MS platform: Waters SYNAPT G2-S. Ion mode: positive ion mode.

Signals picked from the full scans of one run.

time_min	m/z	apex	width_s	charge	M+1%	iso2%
9.32	369.298	2.5e3	4	-	-	-
9.32	615.386	2.5e3	5	1	38	-
9.32	309.278	2.2e3	8	1	28	-
9.32	325.271	2.2e3	4	-	-	-
9.32	659.411	2.2e3	6	1	43	-
9.32	151.097	2.0e3	4	-	-	-
9.32	703.439	1.8e3	5	1	35	19
9.32	571.360	1.6e3	4	-	-	-
9.32	533.407	1.6e3	6	-	-	-
9.32	385.271	1.6e3	4	-	-	-
9.32	747.466	1.1e3	7	1	42	-
9.32	550.432	1.1e3	7	1	25	-
9.32	687.464	8.8e2	6	-	-	-
9.32	371.127	8.0e2	6	-	-	-
9.32	133.086	7.7e2	6	-	-	-
9.32	709.508	6.4e2	7	1	37	-
9.32	795.637	4.6e2	20	-	-	-
9.32	731.488	4.5e2	7	-	-	-
9.32	387.098	3.9e2	5	-	-	-
9.32	775.517	3.8e2	8	-	-	-
9.32	359.105	3.3e2	8	-	-	-
9.34	577.432	3.2e3	5	1	24	-
9.34	621.456	2.6e3	5	1	29	-
9.34	665.483	1.6e3	4	1	35	-
9.34	643.439	1.3e3	7	-	-	-
9.34	457.329	9.0e2	6	-	-	-
9.34	688.490	7.7e2	7	-	-	-
9.34	473.306	7.2e2	5	-	-	-
9.34	355.152	6.3e2	6	-	-	-
9.34	350.254	3.6e2	28	-	-	-
9.34	758.558	2.9e2	23	-	-	-
9.36	952.726	4.2e2	12	-	-	-
9.36	594.370	3.9e2	47	-	-	-
9.38	199.180	3.6e2	39	-	-	-
9.38	485.303	2.9e2	15	-	-	-
9.39	357.212	8.3e2	11	-	-	-
9.39	645.456	5.2e2	18	-	-	-
9.39	509.343	3.4e2	8	-	-	-
9.41	414.431	8.2e2	5	-	-	-
9.41	905.694	7.3e2	4	-	-	-
9.41	493.354	4.6e2	7	-	-	-
9.41	335.167	4.2e2	30	-	-	-
9.41	435.200	3.6e2	19	-	-	-
9.41	694.546	3.2e2	18	-	-	-
9.41	441.320	2.9e2	19	-	-	-
9.44	355.284	2.0e3	7	-	-	-
9.44	820.650	1.8e3	21	1	50	-
9.44	516.425	1.5e3	7	-	-	-
9.44	544.458	1.2e3	6	1	29	-
9.44	327.253	9.5e2	5	-	-	-
9.44	297.240	8.7e2	8	-	-	-
9.44	824.770	8.5e2	6	-	-	-
9.44	796.734	8.5e2	5	1	24	-
9.44	758.569	7.7e2	5	1	51	-
9.44	445.264	6.9e2	98	-	-	-
9.44	843.687	6.4e2	17	-	-	-
9.44	822.756	6.3e2	5	-	-	-
9.44	550.415	5.9e2	8	-	-	-
9.44	665.419	5.8e2	5	-	-	-
9.44	817.662	5.8e2	12	-	-	-
9.44	782.719	5.4e2	5	-	-	-
9.44	818.358	5.0e2	5	-	-	-
9.44	831.677	4.7e2	5	-	-	-
9.44	829.724	4.5e2	21	1	83	-
9.44	801.694	4.5e2	7	-	-	-
9.44	313.274	4.3e2	11	-	-	-
9.44	815.708	4.1e2	18	-	-	-
9.44	733.545	4.0e2	10	-	-	-
9.44	815.654	4.0e2	34	-	-	-
9.44	712.606	4.0e2	11	-	-	-
9.44	803.648	4.0e2	14	-	-	-
9.44	808.737	3.9e2	9	-	-	-
9.44	479.334	3.7e2	7	-	-	-
9.44	841.671	3.5e2	10	-	-	-
9.44	836.764	3.5e2	7	-	-	-
9.44	133.064	3.3e2	18	-	-	-
9.44	275.258	3.2e2	6	-	-	-
9.44	848.771	3.0e2	6	-	-	-
9.44	923.744	3.0e2	9	-	-	-
9.44	623.460	2.9e2	12	-	-	-
9.46	415.151	9.1e2	7	-	-	-
9.46	665.491	4.7e2	16	-	-	-
9.46	733.536	4.7e2	13	-	-	-
9.46	732.545	4.1e2	8	-	-	-
9.46	832.679	4.0e2	10	-	-	-
9.46	782.592	3.5e2	26	-	-	-
9.46	813.686	3.3e2	11	-	-	-
9.46	494.354	2.9e2	17	-	-	-
9.46	799.675	2.9e2	28	-	-	-
9.47	827.707	4.1e2	8	-	-	-
9.47	430.390	3.8e2	22	-	-	-
9.47	839.286	3.8e2	7	-	-	-
9.47	784.578	3.2e2	9	-	-	-
9.47	760.604	3.0e2	13	-	-	-
9.49	279.093	1.6e3	259	-	-	-
9.49	283.263	1.3e3	5	-	-	-
9.49	818.618	1.1e3	11	1	35	-
9.49	521.381	1.1e3	30	-	-	-
9.49	523.360	9.8e2	6	-	-	-
9.49	443.205	9.4e2	6	-	-	-
9.49	459.179	9.0e2	7	1	24	-
9.49	688.520	7.6e2	8	-	-	-
9.49	357.147	7.5e2	10	-	-	-
9.49	583.406	6.4e2	12	-	-	-
9.49	341.266	6.3e2	9	-	-	-
9.49	680.494	5.4e2	10	-	-	-
9.49	774.586	4.9e2	6	-	-	-
9.49	663.449	4.7e2	10	-	-	-
9.49	236.167	4.4e2	31	-	-	-
9.49	871.706	3.2e2	35	-	-	-
9.49	688.502	2.9e2	5	-	-	-
9.49	759.580	2.9e2	6	-	-	-
9.51	319.284	1.9e3	7	1	23	-
9.51	373.121	8.6e2	8	-	-	-
9.51	151.097	8.3e2	8	-	-	-
9.51	357.240	6.7e2	11	-	-	-
9.51	724.519	6.4e2	12	1	39	-
9.51	768.543	5.0e2	3	-	-	-
9.51	690.528	4.1e2	13	-	-	-
9.51	795.641	3.7e2	12	-	-	-
9.51	734.534	3.4e2	8	-	-	-
9.52	730.567	1.7e3	5	1	61	17
9.52	644.493	1.4e3	7	1	45	-
9.52	539.379	9.4e2	10	1	27	-
9.52	465.318	7.2e2	10	-	-	-
9.52	389.095	5.2e2	7	-	-	-
9.52	421.230	3.6e2	18	-	-	-
9.52	621.397	3.1e2	10	-	-	-
9.54	363.310	2.9e3	6	1	23	-
9.54	600.467	2.6e3	6	1	32	-
9.54	686.540	1.8e3	5	1	27	-
9.54	777.542	1.5e3	4	-	-	-
9.54	284.295	1.2e3	6	-	-	-
9.54	503.205	1.1e3	7	-	-	-
9.54	385.293	8.9e2	6	-	-	-
9.54	864.677	8.9e2	14	-	-	-
9.54	380.337	7.8e2	9	-	-	-
9.54	401.265	6.9e2	9	-	-	-
9.54	679.439	6.2e2	4	-	-	-
9.54	487.231	5.2e2	7	-	-	-
9.54	823.313	4.4e2	27	-	-	-
9.54	870.644	3.2e2	11	-	-	-
9.54	150.112	2.9e2	26	-	-	-
9.56	556.441	4.1e3	8	1	34	-
9.56	598.488	2.8e3	4	1	44	-
9.56	424.363	1.9e3	7	1	25	-
9.56	642.514	1.9e3	4	-	-	-
9.56	733.509	1.4e3	6	-	-	-
9.56	547.231	1.1e3	7	-	-	-
9.56	473.344	1.0e3	7	1	30	-
9.56	591.256	9.2e2	5	-	-	-
9.56	533.345	9.2e2	6	-	-	-
9.56	531.257	9.1e2	5	-	-	-
9.56	445.292	8.4e2	9	-	-	-
9.56	483.178	7.3e2	6	-	-	-
9.56	517.371	6.6e2	6	-	-	-
9.56	505.182	5.6e2	18	-	-	-
9.56	461.198	4.8e2	6	-	-	-
9.56	198.991	4.4e2	4	-	-	-
9.56	660.465	3.8e2	7	-	-	-
9.56	561.398	3.4e2	5	-	-	-
9.58	512.415	5.7e3	7	1	25	6
9.58	733.519	4.2e3	4	-	-	-
9.58	468.389	3.8e3	7	1	31	-
9.58	554.461	3.6e3	4	1	23	-
9.58	407.336	1.9e3	7	1	32	-
9.58	451.362	1.3e3	7	1	32	-
9.58	355.132	1.1e3	7	-	-	-
9.58	577.368	8.8e2	6	-	-	-
9.58	495.388	7.8e2	6	-	-	-
9.58	445.223	7.7e2	5	-	-	-
9.58	750.610	6.7e2	12	1	49	-
9.58	575.287	6.4e2	4	-	-	-
9.58	550.340	4.8e2	8	-	-	-
9.58	563.202	4.4e2	5	-	-	-
9.58	311.116	4.2e2	4	-	-	-
9.58	607.230	4.1e2	6	-	-	-
9.58	827.631	2.9e2	34	-	-	-
9.59	510.436	3.2e3	4	-	-	-
9.59	385.234	1.0e3	5	-	-	-
9.59	339.158	9.6e2	6	-	-	-
9.59	489.320	7.7e2	7	1	34	-
9.59	429.320	6.6e2	9	1	34	-
9.59	371.105	6.3e2	11	-	-	-
9.59	782.596	5.9e2	55	-	-	-
9.59	499.153	3.7e2	5	-	-	-
9.59	635.284	3.7e2	10	-	-	-
9.59	393.297	3.4e2	25	-	-	-
9.59	482.371	3.3e2	10	-	-	-
9.59	897.731	3.2e2	16	-	-	-
9.59	507.328	3.2e2	7	-	-	-
9.59	605.387	2.9e2	12	-	-	-
9.61	405.357	2.8e3	4	-	-	-
9.61	449.383	1.6e3	3	-	-	-
9.61	466.410	1.4e3	6	-	-	-
9.61	533.311	5.7e2	12	-	-	-
9.61	383.315	5.3e2	4	-	-	-
9.61	177.113	5.1e2	27	-	-	-
9.61	522.600	4.6e2	8	1	37	-
9.63	215.126	4.8e2	46	-	-	-
